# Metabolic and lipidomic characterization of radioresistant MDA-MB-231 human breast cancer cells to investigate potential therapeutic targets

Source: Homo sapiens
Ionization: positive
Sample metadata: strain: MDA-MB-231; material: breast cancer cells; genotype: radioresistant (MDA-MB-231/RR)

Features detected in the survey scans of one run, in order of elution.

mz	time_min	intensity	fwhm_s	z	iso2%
764.1	0.80	1.7e4	2	-	-
747.1	0.80	1.7e4	1	-	-
816.5	0.81	3.2e4	13	-	-
578.2	0.81	2.8e4	5	-	-
775.3	0.81	2.2e4	5	-	-
684.9	0.81	2.0e4	2	-	-
809.6	0.81	1.9e4	12	-	-
785.5	0.81	3.3e4	4	-	-
732.1	0.81	2.9e4	3	-	-
832.7	0.81	2.7e4	6	-	-
614.9	0.81	2.6e4	6	-	-
687.1	0.81	2.4e4	8	-	-
824.1	0.81	2.4e4	3	-	-
769.5	0.81	1.9e4	8	-	-
628.5	0.81	1.8e4	17	-	-
839.3	0.81	1.8e4	1	-	-
748.9	0.81	2.7e4	2	-	-
774.5	0.81	2.7e4	4	-	-
641.9	0.81	2.2e4	1	-	-
843.7	0.81	1.9e4	2	1	-
585.7	0.81	1.8e4	1	-	-
617.0	0.81	1.7e4	5	-	-
702.3	0.81	1.7e4	2	-	-
718.5	0.81	2.8e4	5	-	-
1009.9	0.81	2.2e4	1	-	-
792.7	0.81	1.7e4	1	1	-
1037.8	0.81	1.6e4	7	-	-
817.9	0.81	3.3e4	11	-	-
986.3	0.81	2.6e4	7	-	-
1057.8	0.81	2.1e4	1	-	-
809.7	0.81	2.0e4	5	-	-
1074.4	0.81	1.9e4	1	-	-
508.6	0.82	3.0e4	4	-	-
815.6	0.82	3.0e4	4	-	-
773.5	0.82	1.9e4	1	-	-
773.3	0.82	1.8e4	2	-	-
537.2	0.82	1.8e4	3	-	-
752.5	0.82	1.7e4	1	-	-
984.6	0.82	1.7e4	5	-	-
762.4	0.82	3.1e4	12	-	-
703.1	0.82	2.8e4	1	-	-
775.0	0.82	2.5e4	6	-	-
822.7	0.82	2.3e4	9	-	-
823.7	0.82	2.1e4	11	-	-
687.4	0.82	2.1e4	5	1	-
624.5	0.82	2.0e4	2	-	-
677.2	0.82	1.7e4	1	-	-
1043.8	0.82	1.7e4	3	-	-
532.2	0.82	3.5e4	6	-	-
776.9	0.82	2.5e4	2	-	-
823.8	0.82	2.3e4	2	-	-
897.6	0.82	2.2e4	1	-	-
686.2	0.82	2.2e4	11	-	-
707.5	0.82	2.0e4	10	-	-
795.2	0.82	1.8e4	2	-	-
811.4	0.82	1.7e4	2	-	-
759.5	0.82	2.8e4	6	-	-
564.2	0.82	2.5e4	11	-	-
799.6	0.82	2.4e4	4	-	-
704.8	0.82	2.3e4	2	-	-
623.3	0.82	2.0e4	7	-	-
844.3	0.82	2.0e4	2	-	-
749.3	0.82	1.7e4	2	-	-
1052.5	0.82	1.6e4	2	-	-
685.1	0.82	2.2e4	6	-	-
580.7	0.82	1.9e4	10	-	-
960.1	0.82	1.8e4	3	-	-
613.3	0.82	1.8e4	3	-	-
590.7	0.82	1.6e4	2	-	-
612.1	0.83	2.4e4	3	-	-
641.3	0.83	2.3e4	4	-	-
825.8	0.83	2.1e4	3	-	-
677.0	0.83	2.1e4	6	1	-
522.8	0.83	2.0e4	4	-	-
1037.7	0.83	2.0e4	4	-	-
614.1	0.83	1.8e4	6	-	-
1169.6	0.83	1.7e4	1	-	-
593.3	0.83	2.5e4	1	-	-
775.9	0.83	2.2e4	15	-	-
522.7	0.83	2.2e4	8	-	-
1046.5	0.83	1.9e4	1	-	-
648.7	0.83	1.9e4	3	-	-
575.5	0.83	1.7e4	2	-	-
681.0	0.83	1.6e4	1	-	-
896.1	0.83	3.6e4	3	1	-
579.2	0.83	2.8e4	5	-	-
806.2	0.83	2.8e4	5	1	-
813.6	0.83	2.3e4	14	-	-
777.0	0.83	1.9e4	3	-	-
642.4	0.83	1.8e4	5	-	-
831.7	0.83	2.4e4	5	-	-
671.6	0.83	2.0e4	6	1	-
684.0	0.83	2.8e4	4	-	-
746.5	0.83	2.7e4	6	-	-
784.2	0.84	2.4e4	3	-	-
1034.0	0.84	2.2e4	14	-	-
622.8	0.84	2.1e4	11	-	-
1056.4	0.84	1.9e4	5	-	-
523.5	0.84	1.8e4	2	-	-
608.8	0.84	2.7e4	2	-	-
584.7	0.84	2.1e4	3	-	-
793.2	0.84	2.1e4	5	-	-
705.5	0.84	1.9e4	9	-	-
537.2	0.84	1.9e4	4	-	-
769.3	0.84	1.8e4	10	-	-
614.4	0.84	1.7e4	1	-	-
613.0	0.84	2.2e4	10	-	-
834.6	0.84	1.9e4	1	-	-
848.5	0.84	1.7e4	3	-	-
1026.0	0.84	1.6e4	1	-	-
624.5	0.84	1.6e4	1	-	-
613.6	0.84	1.6e4	3	-	-
734.6	0.84	2.9e4	3	-	-
896.9	0.84	2.3e4	2	1	-
1169.3	0.84	2.1e4	7	-	-
504.6	0.84	2.0e4	1	-	-
722.4	0.84	1.9e4	3	-	-
799.9	0.84	3.1e4	2	-	-
1039.9	0.84	2.0e4	14	1	-
616.4	0.84	1.7e4	3	-	-
480.7	0.84	1.7e4	2	-	-
550.6	0.84	1.6e4	3	-	-
609.2	0.85	3.3e4	8	-	-
594.5	0.85	3.1e4	1	-	-
782.6	0.85	2.8e4	8	-	-
985.3	0.85	2.7e4	5	-	-
774.6	0.85	2.6e4	9	1	-
790.7	0.85	1.9e4	2	-	-
686.3	0.85	1.8e4	3	-	-
794.5	0.85	1.8e4	5	-	-
756.6	0.85	1.6e4	1	-	-
564.9	0.85	1.6e4	1	-	-
1069.7	0.85	1.6e4	2	1	-
782.5	0.85	2.6e4	4	-	-
607.3	0.85	2.5e4	8	-	-
1037.1	0.85	2.3e4	2	-	-
625.0	0.85	2.3e4	13	-	-
824.7	0.85	2.1e4	6	-	-
772.5	0.85	1.9e4	8	-	-
844.4	0.85	1.7e4	2	-	-
1035.5	0.85	2.9e4	5	-	-
1039.2	0.85	2.6e4	4	1	-
1008.8	0.85	2.5e4	2	-	-
721.2	0.85	2.2e4	4	-	-
824.2	0.85	2.1e4	10	-	-
706.5	0.85	2.1e4	3	-	-
607.0	0.85	2.1e4	2	-	-
773.0	0.85	2.0e4	13	-	-
671.2	0.85	1.9e4	6	-	-
1033.3	0.85	1.9e4	9	-	-
508.9	0.85	1.8e4	1	-	-
676.1	0.85	1.7e4	9	-	-
1041.4	0.85	1.6e4	2	-	-
784.7	0.85	3.5e4	6	-	-
576.7	0.85	2.7e4	13	-	-
814.7	0.85	2.4e4	9	-	-
615.2	0.85	2.4e4	4	1	-
1072.1	0.85	2.0e4	4	-	-
688.5	0.85	1.7e4	11	-	-
785.1	0.86	3.5e4	10	-	-
805.8	0.86	2.5e4	2	-	-
834.9	0.86	2.4e4	2	-	-
775.2	0.86	2.1e4	3	-	-
586.1	0.86	2.0e4	5	1	-
986.3	0.86	1.9e4	2	-	-
1043.0	0.86	1.7e4	4	-	-
671.1	0.86	1.7e4	1	-	-
794.6	0.86	1.7e4	1	-	-
789.6	0.86	3.5e4	3	-	-
766.5	0.86	2.5e4	5	-	-
1169.4	0.86	2.2e4	4	-	-
894.8	0.86	2.1e4	7	-	-
811.7	0.86	2.1e4	4	-	-
825.6	0.86	2.1e4	19	-	-
835.3	0.86	1.8e4	4	-	-
563.8	0.86	1.8e4	5	-	-
821.0	0.86	2.9e4	19	1	-
768.4	0.86	2.5e4	5	-	-
796.6	0.86	2.1e4	11	-	-
799.5	0.86	2.0e4	2	-	-
744.2	0.86	1.7e4	1	1	-
564.2	0.86	3.2e4	2	1	-
684.1	0.86	3.1e4	5	-	-
985.3	0.86	2.5e4	6	-	-
733.7	0.86	2.5e4	1	-	-
504.6	0.86	2.3e4	2	-	-
797.6	0.86	2.3e4	11	-	-
1008.3	0.86	1.6e4	3	-	-
592.7	0.86	3.6e4	10	-	-
532.1	0.86	3.2e4	3	-	-
834.8	0.86	2.9e4	6	-	-
762.9	0.86	2.6e4	2	-	-
896.8	0.86	2.4e4	3	-	-
612.4	0.86	2.4e4	7	-	-
562.8	0.86	2.3e4	4	-	-
820.7	0.86	2.3e4	1	-	-
692.8	0.86	2.1e4	3	-	-
776.5	0.86	1.9e4	3	-	-
623.7	0.86	1.8e4	3	-	-
677.0	0.86	1.8e4	10	-	-
